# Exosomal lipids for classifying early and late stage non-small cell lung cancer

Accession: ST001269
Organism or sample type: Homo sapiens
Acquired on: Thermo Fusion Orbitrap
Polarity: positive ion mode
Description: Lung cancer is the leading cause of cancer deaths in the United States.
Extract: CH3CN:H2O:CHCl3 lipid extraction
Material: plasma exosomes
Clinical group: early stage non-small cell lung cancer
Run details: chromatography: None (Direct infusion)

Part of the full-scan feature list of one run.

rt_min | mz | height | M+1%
6.17 | 411.222 | 7.1e4 | -
6.17 | 578.338 | 6.7e4 | -
6.17 | 494.405 | 6.4e4 | -
6.17 | 293.211 | 6.2e4 | -
6.17 | 284.295 | 5.4e4 | -
6.45 | 202.078 | 6.3e5 | -
6.45 | 214.065 | 1.4e3 | -
6.45 | 192.093 | 9.5e2 | -
6.45 | 190.073 | 6.1e2 | -
6.45 | 203.090 | 2.8e2 | -
6.55 | 205.101 | 1.8e3 | -
6.55 | 201.070 | 1.7e3 | -
6.55 | 202.074 | 1.1e3 | -
6.55 | 190.065 | 9.1e2 | -
6.55 | 201.645 | 2.8e2 | -
6.94 | 195.102 | 2.8e6 | -
7.03 | 648.462 | 5.4e5 | 23
7.03 | 670.444 | 5.9e4 | -
7.03 | 820.739 | 3.0e4 | -
7.12 | 780.553 | 6.8e4 | -
7.12 | 760.822 | 5.4e4 | -
7.12 | 614.818 | 4.4e4 | -
7.12 | 467.301 | 3.9e4 | -
7.12 | 389.127 | 3.8e4 | -
7.12 | 357.067 | 3.7e4 | -
7.12 | 907.773 | 3.6e4 | -
7.21 | 573.161 | 5.1e4 | -
7.21 | 903.741 | 3.8e4 | -
7.21 | 298.274 | 3.2e4 | -
7.30 | 652.500 | 9.7e4 | -
7.30 | 608.473 | 9.7e4 | -
7.30 | 239.091 | 7.7e4 | -
7.30 | 384.223 | 6.4e4 | -
7.30 | 740.552 | 6.2e4 | -
7.30 | 386.238 | 5.2e4 | -
7.30 | 503.324 | 4.6e4 | -
7.30 | 550.511 | 4.4e4 | -
7.30 | 309.279 | 4.0e4 | -
7.30 | 302.269 | 3.9e4 | -
7.30 | 301.205 | 3.8e4 | -
7.30 | 367.196 | 3.7e4 | -
7.30 | 474.291 | 3.3e4 | -
7.30 | 315.309 | 3.2e4 | -
7.30 | 444.405 | 2.8e4 | -
7.39 | 327.201 | 2.6e5 | -
7.39 | 808.585 | 1.3e5 | -
7.39 | 473.399 | 1.3e5 | 40
7.39 | 564.447 | 1.2e5 | -
7.39 | 428.249 | 1.1e5 | -
7.39 | 345.231 | 9.3e4 | -
7.39 | 606.546 | 8.6e4 | -
7.39 | 696.526 | 8.2e4 | -
7.39 | 277.216 | 7.7e4 | -
7.39 | 594.509 | 6.4e4 | -
7.39 | 580.494 | 5.3e4 | -
7.39 | 291.195 | 5.3e4 | -
7.39 | 533.341 | 4.7e4 | -
7.39 | 505.425 | 4.6e4 | -
7.39 | 689.606 | 4.4e4 | -
7.39 | 531.468 | 4.4e4 | -
7.39 | 475.415 | 4.3e4 | -
7.39 | 207.138 | 4.1e4 | -
7.39 | 295.190 | 3.8e4 | -
7.39 | 561.331 | 3.8e4 | -
7.39 | 270.170 | 3.6e4 | -
7.39 | 585.449 | 3.5e4 | -
7.39 | 652.411 | 3.5e4 | -
7.39 | 218.139 | 3.4e4 | -
7.39 | 425.215 | 3.3e4 | -
7.39 | 410.472 | 3.2e4 | -
7.39 | 336.927 | 3.2e4 | -
7.39 | 455.313 | 2.9e4 | -
7.48 | 611.501 | 4.6e4 | -
7.48 | 879.530 | 4.2e4 | -
7.48 | 352.321 | 3.9e4 | -
7.48 | 804.551 | 3.8e4 | -
7.48 | 300.700 | 3.7e4 | -
7.48 | 503.377 | 3.6e4 | -
7.48 | 281.175 | 3.0e4 | -
7.57 | 828.810 | 4.4e4 | -
7.57 | 404.915 | 3.9e4 | -
7.57 | 533.205 | 3.6e4 | -
7.66 | 874.786 | 3.1e5 | -
7.66 | 923.789 | 4.0e4 | -
7.66 | 489.315 | 3.9e4 | -
7.66 | 285.170 | 3.6e4 | -
7.66 | 229.216 | 3.2e4 | -
7.66 | 616.773 | 3.1e4 | -
7.75 | 794.606 | 3.7e4 | -
7.75 | 699.596 | 3.6e4 | -
7.93 | 505.174 | 3.9e4 | -
7.93 | 596.899 | 3.8e4 | -
7.93 | 499.905 | 3.7e4 | -
7.93 | 528.393 | 2.9e4 | -
8.02 | 173.450 | 1.0e5 | -
8.02 | 204.093 | 4.4e4 | -
8.02 | 195.138 | 4.3e4 | -
8.02 | 698.255 | 3.7e4 | -
8.11 | 786.601 | 6.0e5 | -
8.11 | 808.585 | 2.0e5 | -
8.11 | 279.232 | 1.3e5 | -
8.11 | 780.554 | 1.1e5 | 36
8.11 | 411.431 | 9.0e4 | -
8.11 | 881.757 | 8.9e4 | -
8.11 | 303.193 | 6.9e4 | -
8.11 | 222.157 | 6.7e4 | -
8.11 | 503.325 | 6.1e4 | -
8.11 | 1001.792 | 5.4e4 | -
8.11 | 431.247 | 5.0e4 | -
8.11 | 409.312 | 4.9e4 | -
8.11 | 253.143 | 4.8e4 | -
8.11 | 275.162 | 4.8e4 | -
8.11 | 485.359 | 4.8e4 | -
8.11 | 714.618 | 4.6e4 | -
8.11 | 299.314 | 4.4e4 | -
8.11 | 582.459 | 4.4e4 | -
8.11 | 832.241 | 4.3e4 | -
8.11 | 772.585 | 4.2e4 | -
8.11 | 820.739 | 4.1e4 | -
8.11 | 517.305 | 4.1e4 | -
8.11 | 1210.812 | 4.1e4 | -
8.11 | 813.620 | 4.1e4 | -
8.11 | 280.162 | 4.0e4 | -
8.11 | 693.558 | 4.0e4 | -
8.11 | 920.770 | 3.9e4 | -
8.11 | 904.833 | 3.9e4 | -
8.11 | 807.511 | 3.7e4 | -
8.11 | 722.681 | 3.7e4 | -
8.11 | 732.554 | 3.4e4 | -
8.11 | 211.133 | 3.4e4 | -
8.11 | 181.122 | 3.3e4 | -
8.11 | 594.601 | 3.2e4 | -
8.11 | 425.215 | 2.9e4 | -
8.29 | 333.204 | 7.2e4 | -
8.29 | 812.608 | 4.9e4 | -
8.29 | 237.185 | 4.1e4 | -
8.29 | 760.219 | 3.9e4 | -
8.38 | 444.405 | 4.7e4 | -
8.38 | 194.147 | 3.0e4 | -
8.47 | 614.819 | 5.3e4 | -
8.47 | 397.230 | 4.2e4 | -
8.47 | 195.174 | 4.0e4 | -
8.47 | 267.195 | 3.9e4 | -
8.47 | 218.920 | 3.5e4 | -
8.56 | 329.243 | 6.2e4 | -
8.56 | 369.199 | 5.1e4 | -
8.56 | 651.866 | 4.5e4 | -
8.56 | 530.861 | 4.4e4 | -
8.56 | 404.914 | 4.3e4 | -
8.56 | 703.867 | 3.5e4 | -
8.56 | 462.873 | 3.1e4 | -
8.65 | 1216.266 | 3.3e4 | -
8.83 | 295.190 | 4.4e4 | -
8.83 | 227.128 | 3.9e4 | -
8.83 | 242.284 | 3.7e4 | -
8.83 | 229.216 | 3.0e4 | -
8.83 | 280.162 | 2.6e4 | -
8.92 | 193.122 | 1.1e6 | 9
8.92 | 331.224 | 9.7e4 | -
8.92 | 283.190 | 8.0e4 | -
8.92 | 269.138 | 5.1e4 | -
8.92 | 267.159 | 5.1e4 | -
8.92 | 211.096 | 3.2e4 | -
8.92 | 425.215 | 3.0e4 | -
9.01 | 221.154 | 5.2e5 | -
9.01 | 299.185 | 6.4e4 | -
9.01 | 503.324 | 6.2e4 | -
9.01 | 269.175 | 5.3e4 | -
9.01 | 207.138 | 4.7e4 | -
9.01 | 228.232 | 4.5e4 | -
9.01 | 756.554 | 4.4e4 | -
9.01 | 403.233 | 4.0e4 | -
9.01 | 223.169 | 3.3e4 | -
9.01 | 688.551 | 3.3e4 | -
9.10 | 202.078 | 3.4e6 | -
9.10 | 598.848 | 4.2e4 | -
9.18 | 708.820 | 4.3e4 | -
9.18 | 270.170 | 3.3e4 | -
9.27 | 1588.844 | 4.2e4 | -
9.27 | 384.223 | 3.3e4 | -
9.36 | 808.585 | 1.5e5 | -
9.36 | 759.588 | 5.0e4 | -
9.36 | 1023.774 | 4.6e4 | -
9.36 | 722.681 | 3.2e4 | -
9.36 | 475.415 | 3.1e4 | -
9.54 | 612.181 | 4.9e4 | -
9.54 | 920.770 | 3.5e4 | -
9.54 | 768.590 | 3.3e4 | -
9.54 | 813.620 | 3.0e4 | -
9.63 | 528.393 | 3.5e4 | -
9.63 | 605.357 | 3.4e4 | -
9.63 | 420.319 | 3.0e4 | -
9.72 | 1009.912 | 3.9e4 | -
9.72 | 410.472 | 3.5e4 | -
9.72 | 879.530 | 3.2e4 | -
9.90 | 467.301 | 3.7e4 | -
